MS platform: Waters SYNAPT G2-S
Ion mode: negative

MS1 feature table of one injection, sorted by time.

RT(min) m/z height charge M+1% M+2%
5.36 441.253 1.3e2 - - -
5.38 191.946 2.0e2 - - -
5.41 135.971 1.7e2 - - -
5.43 209.029 1.7e2 - - -
5.43 320.033 1.6e2 - - -
5.45 204.981 1.6e2 - - -
5.45 401.036 1.3e2 - - -
5.45 136.982 1.2e2 - - -
5.46 466.817 2.1e2 - - -
5.46 313.059 1.8e2 - - -
5.46 168.990 1.6e2 - - -
5.48 288.883 2.3e2 - - -
5.48 499.173 2.3e2 - - -
5.48 358.911 1.1e2 - - -
5.50 224.066 2.4e2 - - -
5.50 171.957 1.9e2 - - -
5.50 420.785 1.7e2 - - -
5.50 262.857 1.7e2 - - -
5.50 438.959 1.3e2 - - -
5.50 168.005 1.0e2 - - -
5.53 184.876 2.4e2 - - -
5.53 180.898 2.0e2 - - -
5.53 158.979 1.4e2 - - -
5.54 278.853 2.3e2 - - -
5.54 303.860 1.7e2 - - -
5.54 106.039 1.4e2 - - -
5.58 392.850 1.3e2 - - -
5.59 472.835 1.4e2 - - -
5.61 173.956 1.8e2 - - -
5.61 184.966 1.4e2 - - -
5.61 324.879 1.2e2 - - -
5.63 217.860 1.5e2 - - -
5.63 231.931 1.1e2 - - -
5.65 196.921 2.3e2 - - -
5.65 132.904 1.9e2 - - -
5.65 388.871 1.4e2 - - -
5.66 114.935 1.3e2 - - -
5.68 336.860 1.5e2 - - -
5.73 180.972 2.3e2 - - -
5.73 243.880 1.2e2 - - -
5.74 359.870 8.3e1 - - -
5.76 684.098 9.0e1 - - -
5.78 164.927 1.2e2 - - -
5.79 343.913 2.3e2 - - -
5.79 352.856 1.7e2 - - -
5.83 162.982 7.5e1 - - -
5.86 149.907 1.2e2 - - -
5.86 167.918 1.1e2 - - -
5.86 348.906 8.2e1 - - -
5.89 291.883 2.3e2 - - -
5.89 218.948 2.0e2 - - -
5.89 352.852 1.8e2 - - -
5.89 117.936 1.1e2 - - -
5.89 162.893 1.0e2 - - -
5.91 206.975 1.9e2 - - -
5.91 211.908 1.2e2 - - -
5.93 163.942 1.2e2 - - -
5.94 180.975 1.8e2 - - -
5.96 207.930 2.3e2 - - -
5.96 156.895 1.2e2 - - -
5.98 246.942 1.6e2 - - -
5.98 247.895 1.0e2 - - -
5.99 365.885 1.9e2 - - -
6.01 310.931 1.9e2 - - -
6.03 161.925 1.3e2 - - -
6.05 115.944 8.9e1 - - -
6.07 146.932 1.2e2 - - -
6.13 289.884 1.8e2 - - -
6.13 222.925 1.6e2 - - -
6.14 178.950 1.9e2 - - -
6.14 206.975 1.7e2 - - -
6.14 102.948 1.6e2 - - -
6.19 180.973 1.9e2 - - -
6.23 150.916 2.1e2 - - -
6.23 218.983 1.4e2 - - -
6.26 206.971 1.8e2 - - -
6.26 320.886 1.1e2 - - -
6.27 352.854 1.6e2 - - -
6.29 178.051 1.3e2 - - -
6.34 163.941 1.2e2 - - -
6.36 212.982 2.0e2 - - -
6.36 412.981 1.0e2 - - -
6.38 248.958 1.2e2 - - -
6.38 316.947 1.2e2 - - -
6.38 166.910 7.3e1 - - -
6.39 101.940 2.2e2 - - -
6.39 130.041 1.9e2 - - -
6.39 102.949 1.1e2 - - -
6.41 207.931 1.9e2 - - -
6.41 204.981 1.1e2 - - -
6.41 306.921 1.0e2 - - -
6.44 218.998 1.4e2 - - -
6.47 289.886 1.5e2 - - -
6.47 134.959 1.0e2 - - -
6.49 175.958 1.5e2 - - -
6.51 343.917 2.2e2 - - -
6.51 103.015 1.9e2 - - -
6.58 218.946 8.6e1 - - -
6.59 112.985 2.2e2 - - -
6.59 178.051 1.7e2 - - -
6.59 204.966 1.5e2 - - -
6.62 310.931 1.5e2 - - -
6.62 206.973 1.3e2 - - -
6.62 190.926 1.0e2 - - -
6.64 151.922 1.5e2 - - -
6.64 313.061 1.2e2 - - -
6.66 365.885 1.1e2 - - -
6.67 218.997 1.2e2 - - -
6.67 178.976 1.1e2 - - -
6.69 209.028 1.8e2 - - -
6.69 248.962 1.3e2 - - -
6.73 194.904 1.5e2 - - -
6.74 172.097 1.3e2 - - -
6.74 130.041 1.1e2 - - -
6.94 452.090 2.2e2 - - -
7.01 441.730 2.2e2 - - -
7.06 457.990 1.7e2 - - -
7.06 443.152 1.4e2 - - -
7.07 439.176 2.0e2 - - -
7.07 437.844 1.9e2 - - -
7.07 180.973 1.5e2 - - -
7.07 436.191 1.5e2 - - -
7.14 438.865 2.2e2 - - -
7.14 450.327 1.7e2 - - -
7.17 439.154 1.8e2 - - -
7.19 296.616 2.2e2 - - -
7.19 450.468 1.4e2 - - -
7.19 450.235 1.0e2 - - -
7.22 224.066 2.3e2 - - -
7.22 435.030 1.1e2 - - -
7.26 343.915 1.2e2 - - -
7.27 438.929 2.0e2 - - -
7.27 439.192 1.2e2 - - -
7.29 212.983 1.8e2 - - -
7.29 175.959 1.7e2 - - -
7.31 310.931 1.2e2 - - -
7.33 242.945 2.0e2 - - -
7.35 441.003 1.4e2 - - -
7.39 437.680 1.1e2 - - -
7.46 324.094 1.0e2 - - -
7.47 204.980 1.8e2 - - -
7.51 499.223 1.4e2 - - -
7.54 344.154 1.2e2 - - -
7.54 313.062 1.1e2 - - -
7.54 449.143 1.0e2 - - -
7.55 224.065 1.8e2 - - -
7.55 450.293 1.4e2 - - -
7.59 242.942 2.0e2 - - -
7.59 438.988 9.0e1 - - -
7.62 594.240 1.0e2 - - -
7.62 175.960 8.5e1 - - -
7.64 422.987 9.0e1 - - -
7.66 179.070 1.8e2 - - -
7.66 429.031 1.3e2 - - -
7.67 344.150 2.0e2 - - -
7.67 212.981 1.5e2 - - -
7.67 213.015 1.5e2 - - -
7.67 353.198 1.3e2 - - -
7.67 180.973 1.1e2 - - -
7.72 178.050 2.1e2 - - -
7.72 181.023 1.0e2 - - -
7.74 953.437 2.1e2 - - -
7.79 344.154 2.0e2 - - -
7.79 422.981 1.4e2 - - -
7.79 791.377 1.2e2 - - -
7.81 499.215 1.8e2 - - -
7.82 266.150 2.1e2 - - -
7.84 469.168 1.5e2 - - -
7.87 479.967 1.3e2 - - -
7.90 500.177 1.9e2 - - -
7.90 297.116 1.8e2 - - -
7.92 253.217 1.8e2 - - -
7.92 212.982 1.3e2 - - -
7.95 594.243 1.9e2 - - -
7.95 324.096 1.6e2 - - -
7.95 322.046 8.7e1 - - -
7.97 205.013 1.6e2 - - -
7.97 224.067 1.6e2 - - -
7.99 313.061 1.6e2 - - -
8.02 204.980 1.7e2 - - -
8.02 449.142 1.1e2 - - -
8.04 337.207 2.2e2 - - -
8.04 301.159 2.2e2 - - -
8.04 106.041 1.0e2 - - -
8.09 499.721 1.7e2 - - -
8.14 343.211 2.2e2 - - -
8.14 200.500 1.1e2 - - -
8.17 354.202 2.1e2 - - -
8.17 195.039 9.0e1 - - -
8.19 500.178 1.2e2 - - -
8.21 224.068 1.8e2 - - -
8.21 469.165 1.4e2 - - -
8.22 326.188 2.4e2 - - -
8.22 205.013 2.1e2 - - -
8.24 209.079 7.3e1 - - -
8.27 130.041 1.9e2 - - -
8.27 194.905 1.3e2 - - -
8.29 422.984 1.9e2 - - -
8.29 134.035 1.4e2 - - -
8.29 381.232 1.3e2 - - -
